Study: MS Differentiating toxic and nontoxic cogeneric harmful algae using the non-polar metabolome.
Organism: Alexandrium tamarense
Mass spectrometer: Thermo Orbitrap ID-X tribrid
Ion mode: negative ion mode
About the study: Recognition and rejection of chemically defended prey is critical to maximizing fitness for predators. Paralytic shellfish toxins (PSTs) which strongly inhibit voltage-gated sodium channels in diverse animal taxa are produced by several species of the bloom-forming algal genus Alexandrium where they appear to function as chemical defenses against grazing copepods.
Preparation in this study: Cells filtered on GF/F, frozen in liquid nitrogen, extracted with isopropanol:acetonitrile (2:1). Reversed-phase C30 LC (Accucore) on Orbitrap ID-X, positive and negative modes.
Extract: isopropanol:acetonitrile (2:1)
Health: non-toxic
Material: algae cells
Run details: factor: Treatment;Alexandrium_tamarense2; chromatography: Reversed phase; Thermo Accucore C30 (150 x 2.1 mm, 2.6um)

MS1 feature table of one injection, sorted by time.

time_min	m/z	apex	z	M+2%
0.05	336.859	3.3e5	-	-
0.06	326.830	1.7e5	-	-
0.13	215.869	1.7e5	-	-
0.16	162.839	8.4e5	-	-
0.16	160.842	8.0e5	-	-
0.16	201.802	4.2e5	-	-
0.16	164.836	2.8e5	-	-
0.16	811.464	2.7e5	-	-
0.16	255.823	2.7e5	-	-
0.16	257.820	2.6e5	-	-
0.16	219.846	2.4e5	-	-
0.16	207.837	2.2e5	-	-
0.16	205.840	1.9e5	-	-
0.42	170.833	1.7e5	-	-
0.69	205.840	1.2e6	-	-
0.69	207.837	1.1e6	-	-
0.69	257.820	5.4e5	-	-
0.69	255.823	5.2e5	-	-
0.69	209.834	4.0e5	-	-
0.69	219.846	1.7e5	-	-
0.70	153.869	1.1e6	-	-
0.70	155.866	9.0e5	-	-
0.70	157.863	2.6e5	-	-
0.70	170.833	2.4e5	-	-
0.70	168.836	1.4e5	-	-
0.72	226.966	1.2e6	1	13
0.72	342.943	1.7e5	-	-
0.73	330.917	6.6e5	-	-
0.73	475.160	3.8e5	1	-
0.73	215.033	3.5e5	-	-
0.73	408.934	3.2e5	-	-
0.73	155.911	3.1e5	-	-
0.73	294.953	2.8e5	-	-
0.73	454.927	2.7e5	1	-
0.73	400.902	2.6e5	-	-
0.73	213.964	2.0e5	-	-
0.73	522.915	1.8e5	-	-
0.74	444.898	5.8e5	-	-
0.74	398.905	5.0e5	-	-
0.74	322.886	4.7e5	-	-
0.74	279.921	4.0e5	-	-
0.74	334.851	2.9e5	-	-
0.74	436.867	2.8e5	-	-
0.74	434.869	2.8e5	-	-
0.74	466.893	2.5e5	-	-
0.74	352.912	2.3e5	-	-
0.74	380.905	2.3e5	-	-
0.74	281.918	2.2e5	-	-
0.74	446.835	2.2e5	-	-
0.74	438.803	2.2e5	-	-
0.74	392.810	2.1e5	-	-
0.74	310.070	2.1e5	-	-
0.74	514.884	2.0e5	-	-
0.74	492.889	1.9e5	-	-
0.74	492.829	1.7e5	-	-
0.74	226.997	1.6e5	-	-
0.74	400.842	1.5e5	-	-
0.75	376.910	1.2e6	1	71
0.75	366.881	8.5e5	1	98
0.75	266.925	7.4e5	-	-
0.75	386.939	6.3e5	1	-
0.75	388.876	5.9e5	1	84
0.75	320.889	5.7e5	-	-
0.75	332.915	4.7e5	-	-
0.75	276.893	4.2e5	-	-
0.75	324.823	4.2e5	-	-
0.75	332.854	3.9e5	-	-
0.75	446.896	3.8e5	-	-
0.75	284.925	3.7e5	-	-
0.75	266.865	3.5e5	-	-
0.75	448.832	3.5e5	-	-
0.75	482.860	3.3e5	-	-
0.75	504.855	3.3e5	-	-
0.75	370.876	3.2e5	-	-
0.75	378.847	3.1e5	-	-
0.75	456.864	3.1e5	-	-
0.75	480.863	2.8e5	-	-
0.75	342.883	2.8e5	-	-
0.75	512.886	2.8e5	-	-
0.75	322.826	2.7e5	-	-
0.75	326.820	2.7e5	-	-
0.75	502.857	2.7e5	-	-
0.75	157.908	2.3e5	-	-
0.75	344.880	2.0e5	-	-
0.75	390.813	2.0e5	-	-
0.75	403.089	1.9e5	-	-
0.75	428.775	1.8e5	-	-
0.75	494.826	1.8e5	-	-
0.75	358.850	1.8e5	-	-
0.75	506.792	1.6e5	-	-
0.75	392.871	1.5e5	-	-
0.75	436.806	1.5e5	-	-
0.75	516.821	1.5e5	-	-
0.75	289.949	1.5e5	-	-
0.76	234.841	6.6e5	1	53
0.76	268.802	5.0e5	-	-
0.76	274.896	5.0e5	-	-
0.76	232.844	4.8e5	-	-
0.76	312.857	4.0e5	-	-
0.76	380.844	3.7e5	-	-
